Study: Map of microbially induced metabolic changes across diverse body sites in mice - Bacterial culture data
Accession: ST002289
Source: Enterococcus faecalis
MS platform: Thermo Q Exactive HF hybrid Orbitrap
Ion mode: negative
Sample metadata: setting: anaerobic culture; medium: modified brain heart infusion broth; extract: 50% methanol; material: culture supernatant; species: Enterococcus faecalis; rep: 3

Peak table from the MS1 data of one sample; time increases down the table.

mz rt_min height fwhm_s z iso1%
274.118 7.72 2.5e4 4 - -
344.181 7.72 2.3e4 5 1 14
302.171 7.72 2.0e4 10 1 19
387.223 7.72 1.6e4 8 - -
112.963 7.74 5.2e4 11 - -
156.077 7.74 4.3e4 4 - -
415.197 7.74 2.9e4 5 1 21
219.080 7.74 2.8e4 4 - -
473.205 7.74 2.2e4 12 1 28
447.223 7.74 1.9e4 6 1 21
159.869 7.74 1.1e4 5 - -
352.147 7.74 1.0e4 6 - -
284.160 7.75 6.5e4 6 1 13
470.187 7.75 3.3e4 5 1 21
289.079 7.75 2.9e4 5 - -
461.271 7.75 2.4e4 4 1 20
193.072 7.75 1.8e4 5 - -
237.098 7.75 1.7e4 5 - -
249.807 7.75 1.3e4 5 - -
359.132 7.75 1.3e4 5 - -
113.008 7.77 3.3e4 3 - -
228.098 7.77 3.1e4 5 - -
328.186 7.77 2.1e4 5 1 16
312.116 7.77 1.5e4 4 - -
277.118 7.78 7.5e4 4 1 13
363.187 7.78 3.6e4 5 1 17
358.172 7.78 2.4e4 5 1 15
401.067 7.78 2.0e4 5 - -
332.138 7.78 1.9e4 5 - -
243.145 7.78 1.9e4 5 - -
113.007 7.79 4.8e4 8 - -
309.132 7.79 3.3e4 5 1 14
523.213 7.79 2.2e4 5 1 25
511.286 7.79 1.2e4 5 1 30
358.197 7.80 7.6e4 5 1 14
258.145 7.80 6.9e4 5 - -
251.103 7.80 6.0e4 4 1 11
272.160 7.80 3.7e4 4 - -
363.177 7.80 3.0e4 4 1 17
409.182 7.80 1.7e4 4 - -
511.215 7.80 1.7e4 5 1 29
341.181 7.80 1.1e4 5 - -
373.208 7.82 1.9e4 5 1 16
341.107 7.82 1.7e4 8 1 12
398.203 7.82 1.3e4 3 - -
285.105 7.83 8.3e4 8 1 8
113.008 7.83 3.7e4 4 - -
173.092 7.83 1.8e4 5 - -
278.113 7.83 1.7e4 4 - -
615.312 7.83 1.6e4 6 1 35
304.129 7.83 1.3e4 5 - -
353.093 7.83 1.2e4 3 - -
299.121 7.84 8.8e4 4 1 10
357.213 7.84 2.5e4 4 - -
215.103 7.84 2.5e4 9 - -
287.067 7.84 2.1e4 4 - -
383.228 7.84 2.0e4 16 1 23
384.174 7.84 1.8e4 4 - -
371.228 7.84 1.8e4 11 1 17
367.108 7.84 1.1e4 8 - -
116.071 7.85 4.8e4 18 - -
112.963 7.85 3.1e4 17 - -
323.082 7.85 1.7e4 4 - -
316.738 7.87 4.9e4 16 - -
318.736 7.87 2.2e4 11 - -
247.809 7.88 7.8e4 14 - -
180.878 7.88 4.0e4 12 - -
279.097 7.88 3.4e4 4 1 13
249.807 7.88 3.4e4 12 - -
363.187 7.88 2.6e4 5 - -
501.254 7.89 1.1e5 3 1 24
178.880 7.89 9.2e4 14 - -
159.869 7.89 4.5e4 14 - -
121.913 7.89 2.4e4 14 - -
317.181 7.89 1.5e4 3 - -
523.236 7.89 1.4e4 3 - -
415.218 7.89 1.3e4 6 - -
228.798 7.89 1.2e4 10 - -
336.155 7.90 1.4e4 7 1 20
316.132 7.90 1.1e4 5 - -
123.911 7.90 1.0e4 14 - -
249.090 7.92 5.9e4 4 1 9
643.311 7.92 4.7e4 5 1 31
226.801 7.92 3.1e4 11 - -
315.166 7.92 1.6e4 4 - -
531.258 7.92 1.0e4 3 - -
708.391 7.93 1.0e5 5 1 31
292.129 7.93 2.0e4 3 - -
356.181 7.93 2.0e4 6 - -
486.255 7.93 1.6e4 4 1 30
152.995 7.93 1.5e4 5 - -
387.223 7.93 1.1e4 4 - -
226.799 7.94 1.7e4 13 - -
421.207 7.94 1.0e4 3 - -
730.373 7.94 1.0e4 5 - -
293.113 7.96 6.9e4 3 1 11
512.270 7.96 5.4e4 5 1 26
112.963 7.96 3.3e4 23 - -
346.143 7.96 2.7e4 5 - -
343.197 7.96 1.9e4 3 - -
144.977 7.96 1.2e4 33 - -
644.339 7.96 1.1e4 5 1 36
98.906 7.96 1.1e4 13 - -
224.802 7.97 9.0e4 14 - -
270.145 7.97 6.4e4 4 1 10
687.417 7.97 4.6e4 10 - -
136.862 7.97 2.6e4 10 - -
260.103 7.97 2.3e4 3 - -
408.080 7.97 1.5e4 20 - -
326.132 7.97 1.2e4 4 - -
132.867 7.98 1.1e5 11 - -
400.218 7.98 8.1e4 3 1 15
134.864 7.98 6.6e4 11 - -
134.865 7.98 4.6e4 11 - -
113.008 7.98 2.3e4 8 - -
320.127 7.98 1.1e4 4 - -
319.090 7.98 1.1e4 5 - -
626.313 7.99 5.1e4 3 - -
314.171 7.99 3.9e4 4 - -
98.972 7.99 3.6e4 39 - -
468.281 7.99 2.9e4 8 - -
206.102 7.99 2.4e4 6 - -
212.114 7.99 2.0e4 3 - -
129.103 7.99 1.7e4 3 - -
303.166 7.99 1.2e4 7 - -
309.067 7.99 1.0e4 3 - -
344.181 8.01 3.2e4 7 - -
688.421 8.01 1.8e4 9 - -
322.139 8.01 1.8e4 8 - -
400.168 8.01 1.5e4 4 - -
349.098 8.01 1.4e4 5 - -
602.281 8.02 7.6e4 9 1 31
314.132 8.02 2.7e4 3 - -
284.160 8.02 2.6e4 4 - -
672.234 8.02 2.1e4 3 1 39
413.239 8.02 1.5e4 9 - -
230.063 8.03 1.1e5 4 1 5
343.197 8.03 6.1e4 4 1 17
229.079 8.03 6.0e4 3 - -
385.208 8.03 5.8e4 6 1 19
230.113 8.03 5.6e4 3 - -
357.213 8.03 4.5e4 4 1 13
728.342 8.03 3.9e4 3 1 32
254.025 8.03 3.6e4 5 - -
158.043 8.03 3.2e4 5 - -
358.158 8.03 2.9e4 5 - -
290.113 8.03 2.8e4 3 - -
202.011 8.03 2.2e4 4 - -
225.048 8.03 1.8e4 5 - -
356.142 8.03 1.4e4 4 - -
322.012 8.03 1.4e4 4 - -
72.009 8.03 1.4e4 4 - -
223.083 8.04 1.1e5 3 1 8
205.064 8.04 8.3e4 3 - -
156.027 8.04 5.7e4 4 - -
281.113 8.04 4.8e4 3 - -
193.072 8.04 4.2e4 3 - -
271.090 8.04 4.1e4 3 - -
315.166 8.04 2.3e4 5 1 21
342.140 8.04 2.1e4 3 - -
233.970 8.04 1.0e4 4 - -
273.051 8.04 1.0e4 3 - -
327.116 8.06 5.6e4 5 1 12
718.373 8.06 4.3e4 3 1 32
341.181 8.06 2.2e4 13 - -
484.275 8.06 1.6e4 9 1 26
286.077 8.06 1.6e4 20 - -
617.274 8.06 1.4e4 5 1 32
476.150 8.06 1.2e4 4 - -
522.291 8.06 1.1e4 5 - -
142.981 8.06 1.1e4 24 - -
472.239 8.07 5.7e4 3 1 21
548.245 8.07 3.6e4 2 - -
278.113 8.07 3.1e4 3 - -
265.093 8.07 2.2e4 3 - -
290.087 8.07 1.9e4 9 1 17
544.242 8.07 1.4e4 8 - -
292.139 8.07 1.2e4 45 - -
235.075 8.08 6.6e4 5 1 10
262.085 8.08 2.8e4 3 - -
427.218 8.08 1.4e4 5 - -
508.236 8.08 1.2e4 3 - -
208.082 8.08 1.1e4 5 - -
329.131 8.08 1.0e4 3 - -
250.093 8.09 7.9e4 5 1 10
439.218 8.09 2.8e4 5 1 23
454.265 8.09 2.5e4 5 1 24
360.176 8.09 2.0e4 3 - -
253.079 8.09 1.7e4 2 - -
364.147 8.09 1.6e4 10 - -
672.334 8.09 1.1e4 15 - -
316.150 8.11 6.9e4 4 1 14
157.872 8.11 5.2e4 5 - -
369.213 8.11 5.1e4 3 - -
387.113 8.11 4.5e4 14 1 15
301.150 8.11 3.5e4 4 - -
241.079 8.11 2.6e4 3 - -
386.153 8.11 2.4e4 3 - -
302.134 8.11 1.6e4 2 - -
417.234 8.11 1.4e4 5 - -
